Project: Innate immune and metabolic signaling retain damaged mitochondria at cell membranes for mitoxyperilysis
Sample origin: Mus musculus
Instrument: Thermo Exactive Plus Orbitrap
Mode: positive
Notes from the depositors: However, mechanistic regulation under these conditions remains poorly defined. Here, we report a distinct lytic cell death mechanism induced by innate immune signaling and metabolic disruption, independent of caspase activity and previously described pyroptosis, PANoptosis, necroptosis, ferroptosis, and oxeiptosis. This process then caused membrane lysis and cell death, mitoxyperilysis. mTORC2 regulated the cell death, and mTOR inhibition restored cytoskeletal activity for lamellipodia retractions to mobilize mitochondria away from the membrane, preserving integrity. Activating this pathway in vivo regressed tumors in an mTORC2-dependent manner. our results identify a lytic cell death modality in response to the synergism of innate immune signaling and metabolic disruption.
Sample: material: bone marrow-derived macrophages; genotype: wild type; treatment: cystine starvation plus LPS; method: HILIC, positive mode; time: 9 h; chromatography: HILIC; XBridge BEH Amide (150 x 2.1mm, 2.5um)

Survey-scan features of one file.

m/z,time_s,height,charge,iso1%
295.2622,2334,3.8e5,-,-
269.2467,2336,1.2e6,-,-
289.2921,2336,3.5e5,-,-
163.0775,2356,1.9e5,-,-
208.9904,2385,3.1e5,-,-
135.9700,2385,1.9e5,-,-
102.0548,2394,1.6e6,-,-
151.0236,2394,1.9e5,-,-
227.1789,2399,2.9e5,1,20
73.0647,2399,1.9e5,-,-
161.0239,2404,4.1e5,-,-
175.0010,2404,3.3e5,-,-
113.0596,2409,5.8e5,-,-
61.0416,2409,3.1e5,-,-
263.2362,2419,2.1e5,-,-
163.0777,2426,1.8e5,-,-
133.9745,2431,4.6e5,-,-
118.0497,2443,2.4e5,-,-
315.3076,2457,9.8e5,-,-
133.0606,2465,3.0e5,-,-
286.2732,2479,6.9e5,-,-
155.0701,2482,2.0e5,-,-
143.1065,2492,3.5e5,-,-
85.0647,2492,3.3e5,-,-
270.2501,2492,2.7e5,-,-
163.1872,2492,2.1e5,-,-
185.1169,2492,2.1e5,-,-
285.2204,2492,1.9e5,-,-
168.9980,2496,7.6e5,-,-
115.0752,2501,6.9e5,-,-
265.2518,2501,4.3e5,-,-
61.0285,2501,2.7e5,-,-
159.1014,2501,2.0e5,-,-
96.9951,2506,2.3e5,-,-
118.0861,2508,2.4e6,1,5
74.0600,2511,2.4e6,1,4
75.0552,2511,6.4e5,-,-
231.1738,2511,3.5e5,-,-
87.0916,2513,2.0e6,1,4
161.0961,2513,1.3e6,-,-
137.0596,2513,4.1e5,-,-
101.0709,2516,1.6e6,1,5
165.0544,2516,1.4e6,-,-
119.0814,2516,1.0e6,-,-
103.0865,2516,7.8e5,-,-
123.0439,2516,5.0e5,-,-
76.0392,2516,4.9e5,-,-
203.1064,2516,4.3e5,-,-
117.0657,2516,2.4e5,-,-
83.0603,2518,1.4e6,1,4
126.1025,2518,7.3e5,-,-
128.1181,2518,5.1e5,-,-
87.0552,2518,2.8e5,-,-
179.0925,2518,2.4e5,-,-
142.0974,2518,2.3e5,-,-
89.0708,2521,5.9e5,-,-
98.0712,2521,5.6e5,-,-
194.1174,2521,2.9e5,-,-
191.0732,2521,2.8e5,-,-
99.0552,2521,2.4e5,-,-
189.0575,2523,1.2e6,1,6
165.0212,2523,1.1e6,-,-
124.0868,2523,9.7e5,-,-
147.0107,2523,4.8e5,-,-
253.2155,2523,3.0e5,-,-
140.0817,2523,2.9e5,-,-
229.0497,2523,2.6e5,-,-
271.2260,2523,2.5e5,-,-
281.2467,2523,2.5e5,-,-
255.2311,2523,2.3e5,-,-
279.2311,2523,2.2e5,-,-
297.2415,2523,2.1e5,-,-
122.0712,2523,1.9e5,-,-
299.2571,2525,3.2e5,-,-
251.1847,2525,3.1e5,-,-
201.1595,2528,2.8e5,-,-
207.1588,2528,2.1e5,-,-
399.2495,2530,1.6e6,1,19
123.0803,2530,7.8e5,-,-
171.1378,2530,3.3e5,-,-
123.1167,2530,2.8e5,-,-
121.1010,2530,2.7e5,-,-
137.0960,2530,2.4e5,-,-
181.1221,2530,2.4e5,-,-
195.1378,2530,2.2e5,-,-
135.1167,2530,2.2e5,-,-
191.1791,2530,2.1e5,-,-
217.1066,2530,2.0e5,-,-
151.1116,2530,2.0e5,-,-
223.1688,2530,1.8e5,-,-
191.1639,2530,1.8e5,-,-
276.1950,2533,1.2e6,1,16
149.0596,2533,9.0e5,-,-
199.1690,2533,8.4e5,1,13
111.1167,2533,6.0e5,-,-
228.1953,2533,3.9e5,-,-
163.0754,2533,3.5e5,-,-
142.1590,2533,3.4e5,-,-
330.2628,2533,3.3e5,-,-
336.3098,2533,3.1e5,-,-
